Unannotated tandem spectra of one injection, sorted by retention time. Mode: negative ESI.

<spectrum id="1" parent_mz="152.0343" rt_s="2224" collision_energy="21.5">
<mz>152.034 122.036 108.044 92.926</mz>
<intensity>100 4 3 2</intensity>
</spectrum>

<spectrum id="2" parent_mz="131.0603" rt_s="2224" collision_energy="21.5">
<mz>131.060 68.985 87.044 85.064 113.925 124.049 82.071</mz>
<intensity>100 87 20 6 5 3 3</intensity>
</spectrum>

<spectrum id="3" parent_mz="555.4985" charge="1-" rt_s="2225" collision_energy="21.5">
<mz>555.498 463.453 91.021 93.016 446.156 58.906 64.902 122.866 242.857</mz>
<intensity>100 4 2 1 1 1 1 1 1</intensity>
</spectrum>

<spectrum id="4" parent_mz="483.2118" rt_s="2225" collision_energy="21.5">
<mz>158.975 112.984 115.920 467.391 125.843 91.021 81.111 207.984</mz>
<intensity>100 90 55 30 27 26 23 21</intensity>
</spectrum>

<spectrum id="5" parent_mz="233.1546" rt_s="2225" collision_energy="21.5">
<mz>233.155 138.999 201.940 200.939 159.893 157.884 188.942 112.984 158.892 200.866 158.883 201.864 176.942 145.923 66.955 175.888 145.903 201.244 96.878 56.975</mz>
<intensity>100 27 24 23 10 8 8 7 6 5 2 2 2 1 1 1 1 1 1 1</intensity>
</spectrum>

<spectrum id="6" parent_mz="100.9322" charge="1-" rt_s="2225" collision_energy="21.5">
<mz>100.932 57.033</mz>
<intensity>100 3</intensity>
</spectrum>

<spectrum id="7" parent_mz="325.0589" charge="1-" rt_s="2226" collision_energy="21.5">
<mz>325.059 162.025 163.033 161.017 206.944 194.037 140.107</mz>
<intensity>100 30 19 1 1 1 1</intensity>
</spectrum>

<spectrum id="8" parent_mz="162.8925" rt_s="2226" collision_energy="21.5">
<mz>162.893 118.991 119.049 91.021 119.013 74.049</mz>
<intensity>100 5 4 2 1 1</intensity>
</spectrum>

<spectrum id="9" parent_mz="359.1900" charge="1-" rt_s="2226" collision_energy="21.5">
<mz>233.166 295.180 112.984 165.170 243.945 224.028 91.021</mz>
<intensity>100 54 52 20 18 18 16</intensity>
</spectrum>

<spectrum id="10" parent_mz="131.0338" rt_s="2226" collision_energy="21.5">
<mz>87.044 113.925 85.064 131.034 105.890</mz>
<intensity>100 60 59 51 19</intensity>
</spectrum>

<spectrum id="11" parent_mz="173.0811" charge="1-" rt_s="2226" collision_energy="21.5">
<mz>173.081 111.080 112.984 59.012 156.894 129.091 57.033 127.111 76.957 155.886 129.054 78.953 131.930 96.000</mz>
<intensity>100 45 15 11 7 6 6 6 5 5 5 5 3 3</intensity>
</spectrum>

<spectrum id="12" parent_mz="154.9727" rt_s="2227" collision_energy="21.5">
<mz>112.984 60.986 68.994 58.990 154.973 101.037</mz>
<intensity>100 26 18 11 2 2</intensity>
</spectrum>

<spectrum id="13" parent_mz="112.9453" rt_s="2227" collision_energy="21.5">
<mz>68.994 59.049</mz>
<intensity>100 2</intensity>
</spectrum>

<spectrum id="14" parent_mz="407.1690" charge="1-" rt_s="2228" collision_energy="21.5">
<mz>112.984 68.994 213.178 146.959 56.931</mz>
<intensity>100 6 3 3 2</intensity>
</spectrum>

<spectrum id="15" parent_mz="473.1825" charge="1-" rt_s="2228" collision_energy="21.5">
<mz>112.984 70.989 68.994 398.024 452.448 405.417</mz>
<intensity>100 23 11 5 4 4</intensity>
</spectrum>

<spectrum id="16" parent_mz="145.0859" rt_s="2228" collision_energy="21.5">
<mz>115.919 145.086 101.059 100.932 83.049 99.080 116.920 116.928</mz>
<intensity>100 41 39 34 31 22 13 6</intensity>
</spectrum>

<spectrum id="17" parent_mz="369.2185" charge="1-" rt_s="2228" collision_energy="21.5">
<mz>295.182 233.166 232.986 112.984</mz>
<intensity>100 83 22 9</intensity>
</spectrum>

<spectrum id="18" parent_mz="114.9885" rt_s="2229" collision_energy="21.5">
<mz>68.994 99.924 114.989 71.012 97.930</mz>
<intensity>100 27 11 8 7</intensity>
</spectrum>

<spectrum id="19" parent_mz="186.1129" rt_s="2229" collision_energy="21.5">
<mz>186.113 125.096 158.892 69.908 142.897 112.984 99.924 115.920</mz>
<intensity>100 58 30 25 22 5 4 3</intensity>
</spectrum>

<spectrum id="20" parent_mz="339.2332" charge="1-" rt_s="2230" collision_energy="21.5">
<mz>339.233 163.112</mz>
<intensity>100 4</intensity>
</spectrum>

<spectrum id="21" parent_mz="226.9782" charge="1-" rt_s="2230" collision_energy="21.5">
<mz>112.984 68.994</mz>
<intensity>100 8</intensity>
</spectrum>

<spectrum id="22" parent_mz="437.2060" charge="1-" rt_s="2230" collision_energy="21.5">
<mz>112.984 68.994</mz>
<intensity>100 9</intensity>
</spectrum>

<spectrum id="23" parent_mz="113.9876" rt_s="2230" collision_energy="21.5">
<mz>68.994 69.998 113.988 59.049 57.033</mz>
<intensity>100 88 15 4 4</intensity>
</spectrum>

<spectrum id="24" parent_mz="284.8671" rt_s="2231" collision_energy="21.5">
<mz>252.877 158.889 112.984 71.080 284.867 71.076 56.921</mz>
<intensity>100 11 6 6 5 4 2</intensity>
</spectrum>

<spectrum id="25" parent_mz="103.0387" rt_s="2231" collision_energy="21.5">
<mz>57.033 103.039 59.049 59.012 61.987</mz>
<intensity>100 21 18 8 6</intensity>
</spectrum>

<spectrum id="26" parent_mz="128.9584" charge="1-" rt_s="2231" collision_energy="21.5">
<mz>85.028 61.987 119.138 102.918 113.032 93.003 87.966 86.978</mz>
<intensity>100 35 30 27 24 24 24 23</intensity>
</spectrum>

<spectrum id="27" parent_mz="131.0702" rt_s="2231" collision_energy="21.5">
<mz>87.044 131.070 85.065 99.924 113.925 113.023 91.111</mz>
<intensity>100 99 45 32 31 24 18</intensity>
</spectrum>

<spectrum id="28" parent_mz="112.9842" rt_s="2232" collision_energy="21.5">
<mz>68.994 112.984</mz>
<intensity>100 9</intensity>
</spectrum>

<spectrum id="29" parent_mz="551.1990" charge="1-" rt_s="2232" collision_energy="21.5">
<mz>112.984 68.994</mz>
<intensity>100 11</intensity>
</spectrum>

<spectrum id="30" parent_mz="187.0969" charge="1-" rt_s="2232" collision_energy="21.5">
<mz>187.097 125.096 159.893 158.892 143.898 142.897 99.924 116.927 115.920 59.012 143.107 169.086 129.054 141.127 143.070 69.925 70.047</mz>
<intensity>100 46 40 30 28 21 10 4 3 3 3 3 3 2 2 2 2</intensity>
</spectrum>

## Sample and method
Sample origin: Solanum lycopersicum
Acquired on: Thermo Q Exactive Plus Orbitrap
Treatment: control (no waterlogging)
Material: roots
Strain: Moneymaker
Method: C30 reversed phase, negative mode
Extract: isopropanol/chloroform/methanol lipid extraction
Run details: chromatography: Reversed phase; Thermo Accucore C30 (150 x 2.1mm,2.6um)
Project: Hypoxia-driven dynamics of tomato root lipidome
